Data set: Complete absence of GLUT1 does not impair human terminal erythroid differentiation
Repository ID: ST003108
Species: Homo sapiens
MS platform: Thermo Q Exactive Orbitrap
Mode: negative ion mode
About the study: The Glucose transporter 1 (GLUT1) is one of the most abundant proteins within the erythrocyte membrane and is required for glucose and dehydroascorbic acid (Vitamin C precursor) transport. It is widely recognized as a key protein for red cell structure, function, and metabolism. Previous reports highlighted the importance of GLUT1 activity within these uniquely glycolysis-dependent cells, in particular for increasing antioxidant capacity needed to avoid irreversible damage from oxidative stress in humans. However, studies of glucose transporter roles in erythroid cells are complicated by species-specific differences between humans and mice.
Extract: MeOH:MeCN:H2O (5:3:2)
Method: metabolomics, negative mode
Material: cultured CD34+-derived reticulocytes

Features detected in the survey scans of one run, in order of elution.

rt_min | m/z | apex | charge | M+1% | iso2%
0.28 | 99.0072 | 2.7e3 | - | - | -
0.28 | 286.9161 | 1.8e3 | - | - | -
0.28 | 90.9320 | 1.6e3 | - | - | -
0.28 | 241.1806 | 1.2e3 | - | - | -
0.28 | 139.0024 | 1.1e3 | - | - | -
0.29 | 84.9891 | 2.6e4 | - | - | -
0.29 | 158.9774 | 8.4e3 | - | - | -
0.29 | 198.8654 | 1.5e3 | - | - | -
0.29 | 168.9720 | 1.5e3 | - | - | -
0.29 | 140.9838 | 1.3e3 | - | - | -
0.29 | 88.0025 | 1.2e3 | - | - | -
0.29 | 320.8612 | 1.2e3 | - | - | -
0.30 | 118.9254 | 5.8e3 | - | - | -
0.30 | 127.0135 | 2.2e3 | - | - | -
0.30 | 194.9878 | 1.9e3 | - | - | -
0.30 | 153.0909 | 1.7e3 | - | - | -
0.30 | 158.9429 | 1.5e3 | - | - | -
0.30 | 156.9897 | 1.3e3 | - | - | -
0.30 | 328.9010 | 1.2e3 | - | - | -
0.30 | 266.8618 | 1.2e3 | - | - | -
0.30 | 211.1332 | 1.1e3 | - | - | -
0.31 | 152.9769 | 4.2e3 | - | - | -
0.31 | 187.1331 | 1.5e3 | - | - | -
0.31 | 198.9307 | 1.4e3 | - | - | -
0.32 | 217.8533 | 1.3e3 | - | - | -
0.33 | 164.9629 | 1.7e3 | - | - | -
0.33 | 108.0198 | 1.5e3 | - | - | -
0.33 | 805.1050 | 1.4e3 | - | - | -
0.33 | 804.1061 | 1.2e3 | - | - | -
0.33 | 183.1382 | 1.1e3 | - | - | -
0.34 | 90.0082 | 1.6e3 | - | - | -
0.34 | 508.1227 | 1.3e3 | - | - | -
0.34 | 216.0172 | 1.3e3 | - | - | -
0.34 | 685.1716 | 1.2e3 | - | - | -
0.35 | 134.9592 | 1.6e3 | - | - | -
0.35 | 96.9867 | 1.5e3 | - | - | -
0.36 | 667.1412 | 1.9e3 | - | - | -
0.36 | 225.1855 | 1.5e3 | - | - | -
0.36 | 119.0334 | 1.4e3 | - | - | -
0.36 | 803.1060 | 2.1e3 | - | - | -
